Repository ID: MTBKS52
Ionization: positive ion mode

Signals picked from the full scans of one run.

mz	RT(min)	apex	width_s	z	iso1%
272.086	14.30	2.0e1	4	-	-
141.981	14.31	3.5e1	5	-	-
165.984	14.31	2.3e1	8	-	-
617.401	14.32	6.0e1	3	-	-
433.233	14.32	4.2e1	6	-	-
989.496	14.32	2.6e1	3	-	-
467.263	14.33	6.9e1	15	-	-
269.093	14.33	2.6e1	5	-	-
539.676	14.33	2.1e1	7	-	-
158.963	14.33	1.7e1	6	-	-
302.972	14.33	3.4e1	3	-	-
186.975	14.33	3.2e1	4	-	-
506.450	14.33	2.5e1	10	-	-
511.714	14.33	2.3e1	5	-	-
138.972	14.33	2.0e1	3	-	-
1019.455	14.33	1.9e1	5	-	-
1022.416	14.34	2.8e1	6	-	-
575.387	14.34	1.7e1	5	-	-
608.594	14.34	1.7e1	7	-	-
966.531	14.35	5.2e1	2	1	94
443.325	14.35	3.7e1	5	-	-
245.876	14.35	2.2e1	4	-	-
142.990	14.35	1.9e1	9	-	-
947.507	14.37	2.9e1	4	-	-
608.600	14.37	2.1e1	3	-	-
377.252	14.37	2.0e1	3	-	-
157.082	14.38	2.9e1	5	-	-
467.255	14.38	6.3e1	9	-	-
101.067	14.38	3.1e1	8	-	-
157.076	14.38	2.2e1	7	-	-
480.447	14.38	1.9e1	6	-	-
518.462	14.38	1.8e1	11	-	-
594.577	14.38	1.7e1	12	-	-
537.181	14.39	6.2e1	3	-	-
291.606	14.39	2.8e1	4	-	-
604.562	14.39	1.9e1	6	-	-
1019.411	14.39	1.8e1	6	-	-
494.460	14.39	1.7e1	4	-	-
578.564	14.40	1.8e1	4	-	-
449.253	14.41	7.1e1	11	-	-
182.960	14.41	5.6e1	15	1	18
580.201	14.41	3.0e1	7	-	-
139.985	14.42	8.3e1	26	-	-
536.172	14.42	5.5e1	29	-	-
485.273	14.42	3.7e1	10	-	-
968.534	14.43	1.7e1	6	-	-
540.180	14.44	7.1e1	13	-	-
141.982	14.44	3.4e1	6	-	-
687.107	14.44	2.9e1	9	-	-
510.495	14.44	2.8e1	6	-	-
145.953	14.44	2.8e1	14	-	-
536.177	14.44	4.0e1	4	-	-
399.296	14.44	2.7e1	9	-	-
763.435	14.45	5.2e1	4	-	-
502.202	14.45	3.0e1	4	-	-
508.481	14.45	2.1e1	3	-	-
110.015	14.46	2.8e1	13	-	-
634.607	14.46	1.7e1	5	-	-
115.961	14.47	2.7e1	19	-	-
291.603	14.47	2.5e1	3	-	-
367.184	14.47	2.3e1	4	-	-
524.498	14.47	2.0e1	8	-	-
579.188	14.48	3.3e1	5	-	-
641.106	14.48	2.1e1	5	-	-
138.970	14.48	2.0e1	5	-	-
417.232	14.48	2.0e1	4	-	-
165.985	14.48	1.8e1	5	-	-
449.245	14.49	6.6e1	18	-	-
312.255	14.49	6.4e1	31	-	-
639.105	14.49	3.7e1	7	-	-
269.089	14.49	2.7e1	7	-	-
534.483	14.49	2.2e1	8	-	-
554.550	14.49	2.1e1	5	-	-
304.965	14.49	2.1e1	7	-	-
630.586	14.49	1.8e1	5	-	-
967.525	14.49	5.0e1	11	-	-
685.115	14.49	2.9e1	8	-	-
990.487	14.49	2.3e1	4	-	-
537.182	14.50	6.2e1	12	-	-
988.506	14.50	5.7e1	4	-	-
508.265	14.50	2.3e1	4	-	-
594.566	14.50	2.2e1	5	-	-
576.526	14.50	2.1e1	4	-	-
582.584	14.50	1.9e1	4	-	-
1021.435	14.51	6.2e1	9	1	48
270.589	14.51	4.0e1	9	-	-
947.488	14.51	3.3e1	4	1	45
113.011	14.51	3.0e1	3	-	-
590.540	14.51	2.1e1	4	-	-
452.412	14.51	2.0e1	4	-	-
521.209	14.51	2.0e1	6	-	-
990.507	14.51	1.9e1	5	-	-
502.211	14.52	4.2e1	7	-	-
539.668	14.52	1.9e1	5	-	-
141.956	14.52	1.9e1	4	-	-
540.680	14.52	1.7e1	7	-	-
291.599	14.53	3.6e1	4	-	-
269.084	14.53	2.3e1	5	-	-
454.432	14.53	2.0e1	7	-	-
578.183	14.54	7.8e1	26	1	55
